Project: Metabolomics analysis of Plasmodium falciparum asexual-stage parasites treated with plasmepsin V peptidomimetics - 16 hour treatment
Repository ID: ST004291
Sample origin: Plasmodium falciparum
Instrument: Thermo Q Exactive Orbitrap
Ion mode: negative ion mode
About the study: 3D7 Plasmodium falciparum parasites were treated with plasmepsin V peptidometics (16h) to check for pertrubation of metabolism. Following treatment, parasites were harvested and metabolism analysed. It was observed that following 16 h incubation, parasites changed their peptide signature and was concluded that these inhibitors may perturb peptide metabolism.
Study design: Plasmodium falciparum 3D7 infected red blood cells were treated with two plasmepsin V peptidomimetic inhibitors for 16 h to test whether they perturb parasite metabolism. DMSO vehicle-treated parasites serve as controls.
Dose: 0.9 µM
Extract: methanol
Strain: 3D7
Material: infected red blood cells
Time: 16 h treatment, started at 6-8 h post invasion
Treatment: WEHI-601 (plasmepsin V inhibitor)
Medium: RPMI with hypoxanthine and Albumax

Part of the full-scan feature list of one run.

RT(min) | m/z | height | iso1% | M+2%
18.67 | 336.858 | 9.5e4 | - | -
18.67 | 234.880 | 9.0e4 | - | -
18.69 | 308.047 | 9.2e4 | - | -
18.70 | 216.919 | 2.3e5 | - | -
18.70 | 472.784 | 7.4e4 | - | -
18.72 | 152.918 | 1.9e5 | - | -
18.72 | 174.909 | 1.6e5 | - | -
18.72 | 404.044 | 1.2e5 | - | -
18.72 | 136.940 | 6.3e4 | - | -
18.72 | 208.884 | 5.7e4 | - | -
18.74 | 158.935 | 1.2e5 | - | -
18.75 | 138.971 | 2.3e5 | - | -
18.79 | 238.901 | 5.7e4 | - | -
18.82 | 208.938 | 5.6e4 | - | -
18.91 | 174.918 | 1.1e5 | - | -
18.92 | 541.324 | 3.2e5 | - | -
18.96 | 194.947 | 1.3e5 | - | -
18.99 | 542.328 | 9.9e4 | - | -
18.99 | 220.888 | 6.8e4 | - | -
18.99 | 208.894 | 5.7e4 | - | -
19.01 | 422.088 | 2.1e5 | 22 | -
19.07 | 304.079 | 1.0e5 | 13 | -
19.19 | 240.891 | 6.3e4 | - | -
19.33 | 216.929 | 1.0e5 | - | -
19.38 | 204.914 | 1.2e5 | - | -
19.39 | 90.971 | 1.3e5 | - | -
19.43 | 180.952 | 6.3e4 | - | -
19.51 | 138.942 | 9.7e4 | - | -
19.53 | 100.986 | 1.9e5 | - | -
19.59 | 172.958 | 7.0e4 | - | -
19.63 | 118.952 | 6.5e4 | - | -
19.64 | 311.169 | 5.8e4 | - | -
19.68 | 569.266 | 5.7e4 | - | -
19.75 | 90.971 | 1.5e5 | - | -
19.75 | 144.976 | 1.1e5 | - | -
19.81 | 579.028 | 1.3e5 | - | -
19.91 | 136.962 | 7.5e4 | - | -
19.91 | 328.059 | 6.2e4 | - | -
19.95 | 184.968 | 8.3e4 | - | -
20.00 | 94.981 | 2.6e5 | - | -
